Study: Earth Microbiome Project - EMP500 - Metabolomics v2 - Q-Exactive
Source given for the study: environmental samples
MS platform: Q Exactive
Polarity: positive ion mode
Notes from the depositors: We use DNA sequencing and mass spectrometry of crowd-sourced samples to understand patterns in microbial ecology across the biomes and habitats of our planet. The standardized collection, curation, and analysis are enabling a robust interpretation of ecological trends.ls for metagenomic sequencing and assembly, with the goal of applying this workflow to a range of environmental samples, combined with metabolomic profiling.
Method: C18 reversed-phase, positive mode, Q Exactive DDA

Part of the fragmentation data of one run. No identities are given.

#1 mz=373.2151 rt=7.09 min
mz[373.214] = 999, mz[189.112] = 197, mz[69.070] = 191, mz[245.174] = 140, mz[125.096] = 136, mz[97.101] = 99, mz[143.107] = 59, mz[275.003] = 57, mz[144.898] = 52, mz[107.085] = 51, mz[280.166] = 50

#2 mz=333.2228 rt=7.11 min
mz[333.224] = 999, mz[315.210] = 108, mz[95.085] = 91, mz[57.070] = 71, mz[85.101] = 65, mz[89.060] = 64, mz[123.117] = 54, mz[93.070] = 46, mz[309.901] = 44, mz[216.807] = 43, mz[54.977] = 41

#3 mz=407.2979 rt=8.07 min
mz[407.296] = 999, mz[69.070] = 120, mz[95.085] = 96, mz[81.070] = 61, mz[87.073] = 53

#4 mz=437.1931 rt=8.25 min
mz[437.193] = 999, mz[301.210] = 122, mz[419.290] = 84, mz[354.841] = 67

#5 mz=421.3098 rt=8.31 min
mz[421.313] = 999, mz[80.948] = 144, mz[90.977] = 119, mz[403.257] = 85, mz[216.072] = 68, mz[81.070] = 65, mz[95.085] = 55, mz[69.070] = 53, mz[94.862] = 51, mz[57.070] = 43

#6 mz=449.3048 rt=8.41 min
mz[449.302] = 999, mz[81.070] = 93, mz[228.950] = 75, mz[133.177] = 68, mz[95.086] = 66, mz[111.999] = 58, mz[68.041] = 54

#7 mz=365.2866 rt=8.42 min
mz[365.286] = 999, mz[95.086] = 135, mz[109.101] = 109, mz[81.070] = 104, mz[347.275] = 87, mz[123.117] = 84, mz[347.236] = 69, mz[69.070] = 66, mz[213.129] = 52, mz[130.089] = 51, mz[137.133] = 47, mz[202.107] = 46, mz[67.055] = 43

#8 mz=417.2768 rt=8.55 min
mz[417.278] = 999, mz[330.320] = 62, mz[65.024] = 59

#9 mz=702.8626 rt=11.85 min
mz[226.951] = 999, mz[158.964] = 443, mz[90.977] = 432, mz[362.926] = 117, mz[294.939] = 47, mz[450.745] = 16, mz[233.138] = 14, mz[374.148] = 14, mz[96.051] = 12, mz[63.001] = 11

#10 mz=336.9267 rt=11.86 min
mz[64.978] = 999, mz[200.952] = 152, mz[90.977] = 18

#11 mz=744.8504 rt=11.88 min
mz[200.952] = 999, mz[64.978] = 483, mz[336.926] = 286, mz[158.964] = 59, mz[631.457] = 58, mz[226.953] = 56, mz[379.952] = 47, mz[509.747] = 47, mz[448.537] = 45, mz[90.977] = 42, mz[622.569] = 42, mz[122.028] = 40, mz[79.001] = 39

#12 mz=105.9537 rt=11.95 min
mz[97.008] = 999, mz[64.928] = 768, mz[78.997] = 165, mz[99.003] = 112, mz[60.987] = 78, mz[63.928] = 12, mz[100.999] = 11, mz[105.954] = 10

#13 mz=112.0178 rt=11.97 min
mz[89.002] = 999, mz[70.942] = 677, mz[98.007] = 453, mz[88.952] = 423, mz[106.963] = 106, mz[88.004] = 66, mz[97.010] = 35, mz[107.012] = 21, mz[79.997] = 21, mz[59.931] = 13

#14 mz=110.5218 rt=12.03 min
mz[87.004] = 999, mz[88.004] = 190, mz[77.999] = 185, mz[97.009] = 74, mz[96.009] = 51, mz[90.948] = 44, mz[72.937] = 41, mz[108.958] = 25, mz[99.013] = 12

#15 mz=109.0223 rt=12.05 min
mz[86.006] = 999, mz[67.935] = 746, mz[77.001] = 101, mz[95.012] = 93, mz[90.948] = 65, mz[72.937] = 55, mz[85.946] = 40, mz[70.942] = 30, mz[88.952] = 29, mz[103.956] = 29, mz[68.943] = 27, mz[74.998] = 23, mz[51.940] = 19, mz[106.963] = 16, mz[87.004] = 15

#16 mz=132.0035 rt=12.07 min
mz[72.937] = 999, mz[90.948] = 739, mz[113.964] = 663, mz[122.019] = 478, mz[88.004] = 402, mz[62.929] = 332, mz[121.966] = 283, mz[99.003] = 251, mz[90.903] = 247, mz[97.009] = 241, mz[108.958] = 241, mz[89.002] = 169, mz[98.007] = 86, mz[115.964] = 74, mz[108.914] = 43, mz[117.959] = 34, mz[73.029] = 32, mz[126.924] = 31, mz[100.024] = 27, mz[103.955] = 21, mz[116.972] = 19, mz[80.993] = 18

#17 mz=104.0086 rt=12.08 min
mz[97.008] = 999, mz[62.929] = 500, mz[78.997] = 140, mz[99.003] = 75, mz[60.987] = 48, mz[60.958] = 20, mz[58.066] = 17, mz[81.014] = 12

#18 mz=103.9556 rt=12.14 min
mz[97.008] = 999, mz[62.929] = 346, mz[78.997] = 141, mz[99.003] = 72, mz[60.987] = 45, mz[58.066] = 16, mz[60.958] = 11
